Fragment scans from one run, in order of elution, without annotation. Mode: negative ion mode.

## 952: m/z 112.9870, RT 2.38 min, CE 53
strong (>30%): 68.996
weak (<5%): 112.987

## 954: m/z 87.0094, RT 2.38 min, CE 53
strong (>30%): 87.009
medium (5-30%): 78.809

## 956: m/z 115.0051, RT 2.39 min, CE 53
strong (>30%): 71.014 72.017 74.025 91.993

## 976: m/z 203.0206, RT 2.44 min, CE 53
strong (>30%): 54.957 63.978 71.014 87.010 115.005 151.073 187.788

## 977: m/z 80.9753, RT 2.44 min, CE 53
strong (>30%): 52.853 62.113 62.144 62.252 74.596 76.010

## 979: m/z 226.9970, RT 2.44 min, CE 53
strong (>30%): 91.987 91.993 112.990
medium (5-30%): 66.678 71.771 85.200 149.348 163.451 166.327

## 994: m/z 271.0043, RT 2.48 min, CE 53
strong (>30%): 68.996 87.009 91.990
medium (5-30%): 77.071 112.987 149.029

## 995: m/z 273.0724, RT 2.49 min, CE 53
strong (>30%): 68.996
medium (5-30%): 89.025 91.991 112.987 134.039 193.053 227.069
weak (<5%): 113.918

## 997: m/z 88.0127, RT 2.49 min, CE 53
strong (>30%): 57.214 58.547 60.806 88.013
medium (5-30%): 51.198 51.755

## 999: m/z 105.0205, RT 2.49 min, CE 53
strong (>30%): 87.009 91.990
medium (5-30%): 59.014

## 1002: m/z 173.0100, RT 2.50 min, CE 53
strong (>30%): 58.377 85.154 91.988 91.993 95.839 132.667 137.439 152.133

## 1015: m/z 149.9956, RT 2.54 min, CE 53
strong (>30%): 106.006 149.996
medium (5-30%): 61.988 76.092 91.106

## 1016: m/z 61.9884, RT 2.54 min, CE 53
strong (>30%): 61.988

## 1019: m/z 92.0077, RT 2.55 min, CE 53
strong (>30%): 62.440 64.847 70.321 70.912 78.866

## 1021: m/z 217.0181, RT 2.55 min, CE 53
strong (>30%): 79.958 119.051 137.062
medium (5-30%): 91.992 93.036 106.044 107.052 217.019

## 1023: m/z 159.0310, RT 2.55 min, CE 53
strong (>30%): 50.731 57.035 71.014 72.170 74.936 93.133 94.390

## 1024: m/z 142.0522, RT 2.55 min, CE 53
strong (>30%): 99.927 142.053
medium (5-30%): 61.956 112.935

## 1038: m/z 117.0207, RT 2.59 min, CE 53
strong (>30%): 73.030
medium (5-30%): 99.010 117.021
weak (<5%): 91.992

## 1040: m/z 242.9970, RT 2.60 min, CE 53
strong (>30%): 119.052
medium (5-30%): 93.036 163.042
weak (<5%): 96.962 117.036 242.998

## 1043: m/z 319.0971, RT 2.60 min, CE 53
strong (>30%): 91.988 91.994 102.057 319.098
medium (5-30%): 58.030 84.046 99.057 190.054 259.890

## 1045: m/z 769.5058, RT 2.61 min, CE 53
strong (>30%): 78.960 279.232 769.507
medium (5-30%): 147.190 721.308

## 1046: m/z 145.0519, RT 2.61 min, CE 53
strong (>30%): 73.952 87.010 91.992 99.927 115.922

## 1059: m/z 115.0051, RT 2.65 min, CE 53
strong (>30%): 71.014
medium (5-30%): 50.787 51.398 55.030

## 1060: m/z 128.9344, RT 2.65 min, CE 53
strong (>30%): 84.944
weak (<5%): 60.770 70.384 70.563 93.981

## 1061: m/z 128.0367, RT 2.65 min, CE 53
strong (>30%): 128.037
weak (<5%): 61.395 82.030 104.680

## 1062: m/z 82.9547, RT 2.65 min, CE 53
strong (>30%): 82.955
medium (5-30%): 66.959

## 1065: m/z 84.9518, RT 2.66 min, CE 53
strong (>30%): 84.952
medium (5-30%): 68.956
weak (<5%): 52.961

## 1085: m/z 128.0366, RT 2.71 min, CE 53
strong (>30%): 84.944
medium (5-30%): 52.141 54.335 56.809 119.639

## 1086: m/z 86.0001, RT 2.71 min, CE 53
strong (>30%): 86.000
medium (5-30%): 59.357 70.510 72.168

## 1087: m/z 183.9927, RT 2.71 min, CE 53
strong (>30%): 68.996 69.999
medium (5-30%): 91.990 112.987 113.991
weak (<5%): 91.887

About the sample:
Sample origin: Mus musculus
Instrument: Thermo Q Exactive Orbitrap
Study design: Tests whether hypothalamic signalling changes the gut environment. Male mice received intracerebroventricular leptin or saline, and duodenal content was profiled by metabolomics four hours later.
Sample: treatment: vehicle (saline); time: 4 h after injection; material: duodenum intestinal content; chromatography: HILIC; Merck SeQuant ZIC-HILIC (150 x 2.1 mm, 5 µm); treatment group: Vehicle
Project: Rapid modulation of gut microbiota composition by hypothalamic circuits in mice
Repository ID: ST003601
